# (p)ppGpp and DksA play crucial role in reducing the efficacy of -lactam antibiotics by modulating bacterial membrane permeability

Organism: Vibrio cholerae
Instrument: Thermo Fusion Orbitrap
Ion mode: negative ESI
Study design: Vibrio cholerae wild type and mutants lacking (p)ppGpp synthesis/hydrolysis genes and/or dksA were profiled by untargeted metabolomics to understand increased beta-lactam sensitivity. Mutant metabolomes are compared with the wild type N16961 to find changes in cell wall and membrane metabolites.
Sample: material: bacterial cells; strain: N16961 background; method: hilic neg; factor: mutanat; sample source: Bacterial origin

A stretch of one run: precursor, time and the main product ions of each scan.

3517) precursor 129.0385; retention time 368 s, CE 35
++++ (50-100%) at m/z 57.0342 60.3844 60.8824 69.2725 82.6605 84.7649 85.0290 112.7574.

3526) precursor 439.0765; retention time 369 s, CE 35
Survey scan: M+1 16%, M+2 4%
++++ (50-100%) at m/z 96.9597.

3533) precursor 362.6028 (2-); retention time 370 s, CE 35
++++ (50-100%) at m/z 128.0349.
+++ (20-50%) at m/z 146.0455 164.0349 339.0843 450.1158.
++ (5-20%) at m/z 96.9691 102.0558 174.0413 176.0573 451.1201.

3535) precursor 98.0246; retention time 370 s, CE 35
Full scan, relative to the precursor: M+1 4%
++++ (50-100%) at m/z 98.0245.
+++ (20-50%) at m/z 79.9568.
++ (5-20%) at m/z 73.0483.

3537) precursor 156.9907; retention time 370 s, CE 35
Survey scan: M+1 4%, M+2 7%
++++ (50-100%) at m/z 59.0135.

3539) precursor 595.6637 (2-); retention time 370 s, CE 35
++++ (50-100%) at m/z 78.9587 595.6628.
+++ (20-50%) at m/z 158.9249 272.9567 384.9839 402.9943.
++ (5-20%) at m/z 111.0196 323.0282 442.1939 603.2624.

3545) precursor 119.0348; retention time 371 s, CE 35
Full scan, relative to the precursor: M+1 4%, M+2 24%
++++ (50-100%) at m/z 59.0135.

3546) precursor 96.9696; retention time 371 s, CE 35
++++ (50-100%) at m/z 79.9570.
+++ (20-50%) at m/z 60.9927.
++ (5-20%) at m/z 78.9587.

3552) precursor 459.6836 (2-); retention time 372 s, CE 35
++++ (50-100%) at m/z 459.6826.
+++ (20-50%) at m/z 100.0401 118.0508.
++ (5-20%) at m/z 88.0398 101.0238 116.9280 128.0349 202.0714 371.1569 415.1591.

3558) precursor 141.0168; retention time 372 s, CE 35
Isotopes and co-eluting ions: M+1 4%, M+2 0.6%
++++ (50-100%) at m/z 59.0135.

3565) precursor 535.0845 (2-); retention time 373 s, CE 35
++++ (50-100%) at m/z 78.9587.
+++ (20-50%) at m/z 408.0105.
++ (5-20%) at m/z 128.0347 134.0468 143.0459 158.9250 272.9567 339.0782 371.0496 535.0829.

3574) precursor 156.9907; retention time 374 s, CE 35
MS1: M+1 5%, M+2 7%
++++ (50-100%) at m/z 59.0135.

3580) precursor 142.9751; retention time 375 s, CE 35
++++ (50-100%) at m/z 59.0135.

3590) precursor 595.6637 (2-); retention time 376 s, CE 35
++++ (50-100%) at m/z 78.9587 402.9945 595.6629.
+++ (20-50%) at m/z 158.9249 272.9567 384.9840 603.2632.
++ (5-20%) at m/z 111.0196 323.0290 442.1932.

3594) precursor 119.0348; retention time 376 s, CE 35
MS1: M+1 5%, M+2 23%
++++ (50-100%) at m/z 59.0135.

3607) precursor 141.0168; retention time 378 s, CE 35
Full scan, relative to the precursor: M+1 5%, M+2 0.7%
++++ (50-100%) at m/z 59.0135.

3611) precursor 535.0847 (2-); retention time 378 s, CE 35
++++ (50-100%) at m/z 78.9587.
++ (5-20%) at m/z 96.9690 128.0347 143.0457 158.9248 272.9560 339.0786 371.0509 408.0115 535.0843.

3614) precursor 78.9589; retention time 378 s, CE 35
++++ (50-100%) at m/z 78.9587.
+ (0-5%) at m/z 52.8990 57.6798 61.2504 61.5203 62.9637 72.7271 73.1515 75.3709.

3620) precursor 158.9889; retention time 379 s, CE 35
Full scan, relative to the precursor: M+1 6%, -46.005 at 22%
++++ (50-100%) at m/z 59.0135.
+ (0-5%) at m/z 61.0176.

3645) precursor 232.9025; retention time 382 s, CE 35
++++ (50-100%) at m/z 78.9587 96.9692.
++ (5-20%) at m/z 59.0135.

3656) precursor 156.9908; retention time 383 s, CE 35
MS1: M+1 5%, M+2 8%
++++ (50-100%) at m/z 59.0135.
+ (0-5%) at m/z 78.9587.

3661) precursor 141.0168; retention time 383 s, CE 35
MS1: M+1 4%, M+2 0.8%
++++ (50-100%) at m/z 59.0135.

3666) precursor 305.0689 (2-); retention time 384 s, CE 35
++++ (50-100%) at m/z 128.0349 143.0456.
+++ (20-50%) at m/z 74.0242 99.0557 179.0457 254.0778 272.0887.
++ (5-20%) at m/z 146.0452 153.0662 210.0878.

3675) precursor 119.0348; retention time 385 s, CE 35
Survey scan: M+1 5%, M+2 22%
++++ (50-100%) at m/z 59.0135.

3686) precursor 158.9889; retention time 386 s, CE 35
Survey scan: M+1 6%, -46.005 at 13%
++++ (50-100%) at m/z 59.0135.
++ (5-20%) at m/z 61.0178.

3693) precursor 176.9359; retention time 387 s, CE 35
++++ (50-100%) at m/z 78.9587.
++ (5-20%) at m/z 59.0133 135.1803 158.9249.

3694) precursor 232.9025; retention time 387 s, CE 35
++++ (50-100%) at m/z 78.9587 96.9692.
++ (5-20%) at m/z 59.0133.

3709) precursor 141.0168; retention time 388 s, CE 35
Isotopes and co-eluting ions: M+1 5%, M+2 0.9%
++++ (50-100%) at m/z 59.0135.

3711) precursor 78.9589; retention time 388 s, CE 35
++++ (50-100%) at m/z 78.9587.
++ (5-20%) at m/z 62.9638.
+ (0-5%) at m/z 50.9708 53.1568 66.5396 69.3449 75.9522.

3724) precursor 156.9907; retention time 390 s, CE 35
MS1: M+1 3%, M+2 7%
++++ (50-100%) at m/z 59.0135.

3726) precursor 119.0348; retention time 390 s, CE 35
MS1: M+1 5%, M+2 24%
++++ (50-100%) at m/z 59.0135.

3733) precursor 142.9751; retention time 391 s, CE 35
++++ (50-100%) at m/z 59.0135.
++ (5-20%) at m/z 78.9587.

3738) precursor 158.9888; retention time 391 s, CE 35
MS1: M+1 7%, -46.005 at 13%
++++ (50-100%) at m/z 59.0135.
++ (5-20%) at m/z 61.0177.
+ (0-5%) at m/z 60.0167.

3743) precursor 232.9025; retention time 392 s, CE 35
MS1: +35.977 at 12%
++++ (50-100%) at m/z 78.9587 96.9692.
++ (5-20%) at m/z 59.0135.
+ (0-5%) at m/z 157.8506.

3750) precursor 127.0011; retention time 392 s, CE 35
++++ (50-100%) at m/z 59.0135.
++ (5-20%) at m/z 86.8707 92.8909 121.9908.

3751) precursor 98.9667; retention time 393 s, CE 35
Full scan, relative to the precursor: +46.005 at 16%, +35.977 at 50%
++++ (50-100%) at m/z 60.9927.
+++ (20-50%) at m/z 59.0134 78.9585 80.9626.
++ (5-20%) at m/z 55.9435 63.9735.

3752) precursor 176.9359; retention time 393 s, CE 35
++++ (50-100%) at m/z 59.0134 78.9584.
+++ (20-50%) at m/z 103.1015 157.1877.

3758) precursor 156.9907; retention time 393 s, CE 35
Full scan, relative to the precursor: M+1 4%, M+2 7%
++++ (50-100%) at m/z 59.0135.

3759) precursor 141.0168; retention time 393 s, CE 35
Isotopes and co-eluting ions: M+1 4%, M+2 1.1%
++++ (50-100%) at m/z 59.0135.

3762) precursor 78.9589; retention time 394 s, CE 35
++++ (50-100%) at m/z 78.9587.
++ (5-20%) at m/z 51.9693 52.7597.

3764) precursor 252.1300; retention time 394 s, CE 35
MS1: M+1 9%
++++ (50-100%) at m/z 78.9585 96.9691.
+++ (20-50%) at m/z 59.0135 70.9687 75.8870 137.9365 154.0616 154.9277 241.8081.

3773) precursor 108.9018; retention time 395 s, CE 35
++++ (50-100%) at m/z 65.4160 66.2886 69.2526 82.0790 88.6778.

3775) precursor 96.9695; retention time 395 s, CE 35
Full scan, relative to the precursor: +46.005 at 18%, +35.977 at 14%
++++ (50-100%) at m/z 78.9587.
++ (5-20%) at m/z 60.9927.
+ (0-5%) at m/z 96.9692.

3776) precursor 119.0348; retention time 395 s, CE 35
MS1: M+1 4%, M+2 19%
++++ (50-100%) at m/z 59.0135.

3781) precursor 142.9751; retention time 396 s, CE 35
++++ (50-100%) at m/z 59.0135.
+ (0-5%) at m/z 80.9162.

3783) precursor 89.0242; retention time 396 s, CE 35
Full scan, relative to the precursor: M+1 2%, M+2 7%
++++ (50-100%) at m/z 89.0239.
+++ (20-50%) at m/z 83.9073.

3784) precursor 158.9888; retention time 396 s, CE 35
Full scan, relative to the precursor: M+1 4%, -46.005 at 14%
++++ (50-100%) at m/z 59.0135.
++ (5-20%) at m/z 61.0176.
+ (0-5%) at m/z 60.0167.

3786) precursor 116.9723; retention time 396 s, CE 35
++++ (50-100%) at m/z 73.0292.
+++ (20-50%) at m/z 59.0134.
++ (5-20%) at m/z 99.9252.

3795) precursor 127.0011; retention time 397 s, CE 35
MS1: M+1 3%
++++ (50-100%) at m/z 59.0135.
++ (5-20%) at m/z 50.4250 56.4716 57.4895 57.6284 57.7049 74.3790 81.7190 115.3826 125.3136.

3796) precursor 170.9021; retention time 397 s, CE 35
++++ (50-100%) at m/z 78.9587.
+++ (20-50%) at m/z 96.9693.
++ (5-20%) at m/z 57.9302.
+ (0-5%) at m/z 57.0120 76.0919 83.0023 127.9215 143.9069.

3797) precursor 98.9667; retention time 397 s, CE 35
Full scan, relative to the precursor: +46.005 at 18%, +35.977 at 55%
++++ (50-100%) at m/z 60.9928.
+++ (20-50%) at m/z 59.0133 80.9630.
++ (5-20%) at m/z 52.5294 54.1029 76.6498 82.5374 84.2499 85.2973 94.2541.

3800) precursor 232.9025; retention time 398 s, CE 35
++++ (50-100%) at m/z 78.9587 96.9693.
+++ (20-50%) at m/z 59.0134.
++ (5-20%) at m/z 82.0434 86.9130 88.8866 95.1020 128.8972 130.0244.

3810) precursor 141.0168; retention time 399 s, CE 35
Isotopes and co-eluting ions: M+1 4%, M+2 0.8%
++++ (50-100%) at m/z 59.0135.

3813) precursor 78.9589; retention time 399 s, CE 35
++++ (50-100%) at m/z 78.9586.
++ (5-20%) at m/z 50.7344 54.0704 56.3413 57.6772 59.5881 61.0478 61.2649 63.3112.

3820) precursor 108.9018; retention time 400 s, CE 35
++++ (50-100%) at m/z 51.5939 51.7209 52.1089 56.2137 71.9981 82.7735 93.7087.

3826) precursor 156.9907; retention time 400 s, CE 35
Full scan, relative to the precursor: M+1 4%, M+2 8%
++++ (50-100%) at m/z 59.0135.

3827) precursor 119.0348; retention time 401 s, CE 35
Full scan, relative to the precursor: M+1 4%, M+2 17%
++++ (50-100%) at m/z 59.0135.

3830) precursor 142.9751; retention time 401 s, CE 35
++++ (50-100%) at m/z 59.0135.

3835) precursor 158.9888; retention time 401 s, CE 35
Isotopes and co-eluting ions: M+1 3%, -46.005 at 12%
++++ (50-100%) at m/z 59.0135.
++ (5-20%) at m/z 61.0177.

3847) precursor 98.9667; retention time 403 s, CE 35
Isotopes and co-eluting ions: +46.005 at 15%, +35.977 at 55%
++++ (50-100%) at m/z 60.9928.
+++ (20-50%) at m/z 59.0135 60.9942.
++ (5-20%) at m/z 63.0627.

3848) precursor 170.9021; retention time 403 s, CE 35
++++ (50-100%) at m/z 78.9587.
+++ (20-50%) at m/z 96.9693.
++ (5-20%) at m/z 72.9983 79.9626.

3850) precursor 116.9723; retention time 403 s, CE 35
++++ (50-100%) at m/z 73.0291.
+++ (20-50%) at m/z 59.0134.
++ (5-20%) at m/z 80.1161 99.9252.

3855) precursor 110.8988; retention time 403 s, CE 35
++++ (50-100%) at m/z 56.7542 58.9237 63.2904 76.6773 77.5367.

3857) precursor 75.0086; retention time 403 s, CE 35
++++ (50-100%) at m/z 75.0082.
+++ (20-50%) at m/z 56.6781 62.3115 72.6923 73.1374.

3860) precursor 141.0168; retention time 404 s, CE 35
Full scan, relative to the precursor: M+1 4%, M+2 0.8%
++++ (50-100%) at m/z 59.0135.

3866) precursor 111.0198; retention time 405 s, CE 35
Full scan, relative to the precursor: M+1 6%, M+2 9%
++++ (50-100%) at m/z 89.9789 111.0195.
+++ (20-50%) at m/z 59.0809 63.9259 72.0610 81.9833 100.0593.

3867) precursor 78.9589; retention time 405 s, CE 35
++++ (50-100%) at m/z 78.9586.
++ (5-20%) at m/z 52.9671 54.7660 55.0638 57.6155 59.8271 65.5917 75.4482.

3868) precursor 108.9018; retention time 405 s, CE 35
++++ (50-100%) at m/z 66.2469 70.4988 95.1477 102.6899.

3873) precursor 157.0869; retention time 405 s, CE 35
++++ (50-100%) at m/z 59.0135.

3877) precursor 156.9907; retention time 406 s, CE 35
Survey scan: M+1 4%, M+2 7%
++++ (50-100%) at m/z 59.0135.

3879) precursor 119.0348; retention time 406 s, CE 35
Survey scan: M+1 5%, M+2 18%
++++ (50-100%) at m/z 59.0135.

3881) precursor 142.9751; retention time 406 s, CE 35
++++ (50-100%) at m/z 59.0135.
++ (5-20%) at m/z 80.9163.

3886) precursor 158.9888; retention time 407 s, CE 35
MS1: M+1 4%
++++ (50-100%) at m/z 59.0135.
++ (5-20%) at m/z 61.0177.

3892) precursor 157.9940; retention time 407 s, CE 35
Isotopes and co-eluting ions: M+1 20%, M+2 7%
++++ (50-100%) at m/z 59.0135.
+++ (20-50%) at m/z 60.0169.

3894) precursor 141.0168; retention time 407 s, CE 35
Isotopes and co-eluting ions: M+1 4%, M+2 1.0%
++++ (50-100%) at m/z 59.0135.

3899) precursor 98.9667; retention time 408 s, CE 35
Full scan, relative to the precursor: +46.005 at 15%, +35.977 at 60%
++++ (50-100%) at m/z 60.9928.
+++ (20-50%) at m/z 59.0134.
++ (5-20%) at m/z 55.8986 91.8852.

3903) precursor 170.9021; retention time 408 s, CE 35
++++ (50-100%) at m/z 78.9587.
+++ (20-50%) at m/z 96.9692.
++ (5-20%) at m/z 111.0655.

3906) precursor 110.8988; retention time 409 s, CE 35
++++ (50-100%) at m/z 64.9836 79.0310 89.8592 96.0200.

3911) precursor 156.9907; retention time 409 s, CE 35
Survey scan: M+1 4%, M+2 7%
++++ (50-100%) at m/z 59.0135.

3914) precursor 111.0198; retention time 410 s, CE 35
++++ (50-100%) at m/z 111.0193.
+++ (20-50%) at m/z 53.0343 53.9884 65.4527 102.6028.

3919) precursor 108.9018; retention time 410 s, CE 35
++++ (50-100%) at m/z 57.0260 58.0341 65.2043 66.5574 68.1262 70.1178 72.6156 74.5266 75.9131 105.8389.

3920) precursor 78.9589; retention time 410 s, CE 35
++++ (50-100%) at m/z 78.9587.
++ (5-20%) at m/z 55.0381 57.6753 58.3510 58.4719 61.0176 68.1848 70.5460 74.4451.

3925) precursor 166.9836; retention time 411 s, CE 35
++++ (50-100%) at m/z 138.9518 148.9726 166.9830.
+++ (20-50%) at m/z 54.1727 54.4588 62.7863 80.6941 84.3130 101.6270 128.2904.

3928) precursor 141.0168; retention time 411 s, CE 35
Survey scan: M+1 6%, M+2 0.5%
++++ (50-100%) at m/z 59.0135.

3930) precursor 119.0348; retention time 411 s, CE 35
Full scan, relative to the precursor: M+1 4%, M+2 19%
++++ (50-100%) at m/z 59.0135.

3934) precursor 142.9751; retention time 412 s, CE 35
++++ (50-100%) at m/z 59.0135.

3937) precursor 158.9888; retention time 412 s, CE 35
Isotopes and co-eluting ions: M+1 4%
++++ (50-100%) at m/z 59.0135.
+ (0-5%) at m/z 61.0176.

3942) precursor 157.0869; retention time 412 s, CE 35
++++ (50-100%) at m/z 59.0135.

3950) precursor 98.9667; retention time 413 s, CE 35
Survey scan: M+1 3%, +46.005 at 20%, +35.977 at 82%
++++ (50-100%) at m/z 60.9928.
+++ (20-50%) at m/z 53.1087 59.0134 68.3855 91.6947.
++ (5-20%) at m/z 61.9467.

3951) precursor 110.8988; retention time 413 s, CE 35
++++ (50-100%) at m/z 57.8972 80.0271 80.0363 90.9909.

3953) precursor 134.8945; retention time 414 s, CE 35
++++ (50-100%) at m/z 134.8941.
+++ (20-50%) at m/z 59.0134 64.9686 92.0248 99.9252 107.0357.
++ (5-20%) at m/z 97.1220 111.9142.

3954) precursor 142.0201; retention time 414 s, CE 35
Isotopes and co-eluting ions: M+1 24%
++++ (50-100%) at m/z 59.0135.
++ (5-20%) at m/z 60.0168.

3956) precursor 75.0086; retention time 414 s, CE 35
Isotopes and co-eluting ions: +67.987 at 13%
++++ (50-100%) at m/z 60.5715 75.0082.
+++ (20-50%) at m/z 50.8402 51.2793 57.9622 58.0443.

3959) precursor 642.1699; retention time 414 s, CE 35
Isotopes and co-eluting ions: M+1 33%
++++ (50-100%) at m/z 78.9587 346.0556.
+++ (20-50%) at m/z 96.9690 510.1495.
++ (5-20%) at m/z 158.1675 286.7132 525.5957 600.4503.

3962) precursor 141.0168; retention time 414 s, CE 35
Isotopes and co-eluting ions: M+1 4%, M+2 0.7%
++++ (50-100%) at m/z 59.0135.

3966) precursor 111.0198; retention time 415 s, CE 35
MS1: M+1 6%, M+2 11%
++++ (50-100%) at m/z 111.0195.
+++ (20-50%) at m/z 50.0131 56.0250 98.0730.

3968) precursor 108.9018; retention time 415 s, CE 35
++++ (50-100%) at m/z 50.1896 53.7677 56.4804 58.1629 59.2022 63.2843 72.5432 72.6506 92.7913 96.9062.

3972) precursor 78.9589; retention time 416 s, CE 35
++++ (50-100%) at m/z 78.9586.
+++ (20-50%) at m/z 50.3231 54.5764 56.9832 61.5133 62.5516.
++ (5-20%) at m/z 65.6174.

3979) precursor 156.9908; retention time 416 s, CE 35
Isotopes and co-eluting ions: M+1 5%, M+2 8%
++++ (50-100%) at m/z 59.0135.

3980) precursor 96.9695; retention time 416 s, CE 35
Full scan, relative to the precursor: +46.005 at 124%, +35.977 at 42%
++++ (50-100%) at m/z 78.9587.
++ (5-20%) at m/z 60.9928 96.9693.

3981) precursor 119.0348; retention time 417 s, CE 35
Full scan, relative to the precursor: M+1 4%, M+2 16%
++++ (50-100%) at m/z 59.0135.

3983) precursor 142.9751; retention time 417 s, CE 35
++++ (50-100%) at m/z 59.0135.

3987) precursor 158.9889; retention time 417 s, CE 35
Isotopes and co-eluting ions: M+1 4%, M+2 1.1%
++++ (50-100%) at m/z 59.0135.
++ (5-20%) at m/z 61.0177.

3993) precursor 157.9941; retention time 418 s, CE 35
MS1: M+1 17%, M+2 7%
++++ (50-100%) at m/z 59.0135.
+++ (20-50%) at m/z 60.0168.

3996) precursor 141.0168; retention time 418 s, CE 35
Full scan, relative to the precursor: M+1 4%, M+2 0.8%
++++ (50-100%) at m/z 59.0135.

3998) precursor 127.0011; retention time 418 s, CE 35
++++ (50-100%) at m/z 59.0135.
++ (5-20%) at m/z 53.7142 55.4918 65.1064 68.3352 69.8510 102.6197.

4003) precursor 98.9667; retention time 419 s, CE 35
++++ (50-100%) at m/z 62.7304 75.5448 76.1734 86.4718 89.0534.

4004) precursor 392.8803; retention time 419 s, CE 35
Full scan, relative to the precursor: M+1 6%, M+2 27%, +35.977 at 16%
++++ (50-100%) at m/z 59.0135.
+++ (20-50%) at m/z 156.9904.
+ (0-5%) at m/z 141.0162 322.8076.

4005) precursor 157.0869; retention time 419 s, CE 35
++++ (50-100%) at m/z 59.0135.

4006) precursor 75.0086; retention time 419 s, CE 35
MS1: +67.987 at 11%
++++ (50-100%) at m/z 75.0082.
+++ (20-50%) at m/z 50.8291 53.1003 55.0910 60.8866.

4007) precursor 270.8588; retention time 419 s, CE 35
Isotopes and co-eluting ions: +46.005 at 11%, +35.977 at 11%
++++ (50-100%) at m/z 59.0133.
+++ (20-50%) at m/z 75.0111 130.0061 205.0282.

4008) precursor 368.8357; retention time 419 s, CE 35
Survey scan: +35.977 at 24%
++++ (50-100%) at m/z 50.1686 52.6992 59.0133 63.5895 86.3753 97.1374 132.9457 209.7223 217.7189 316.0466.

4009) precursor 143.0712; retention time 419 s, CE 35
++++ (50-100%) at m/z 59.0135.

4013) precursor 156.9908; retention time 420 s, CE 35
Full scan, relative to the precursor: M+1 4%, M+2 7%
++++ (50-100%) at m/z 59.0135.

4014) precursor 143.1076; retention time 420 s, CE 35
++++ (50-100%) at m/z 59.0135.

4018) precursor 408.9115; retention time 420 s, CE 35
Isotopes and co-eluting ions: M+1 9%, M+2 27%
++++ (50-100%) at m/z 59.0135 156.9903.

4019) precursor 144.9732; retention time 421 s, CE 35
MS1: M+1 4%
++++ (50-100%) at m/z 59.0135.
++ (5-20%) at m/z 61.0176.

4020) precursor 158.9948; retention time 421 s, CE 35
++++ (50-100%) at m/z 59.0135.
++ (5-20%) at m/z 61.0177.
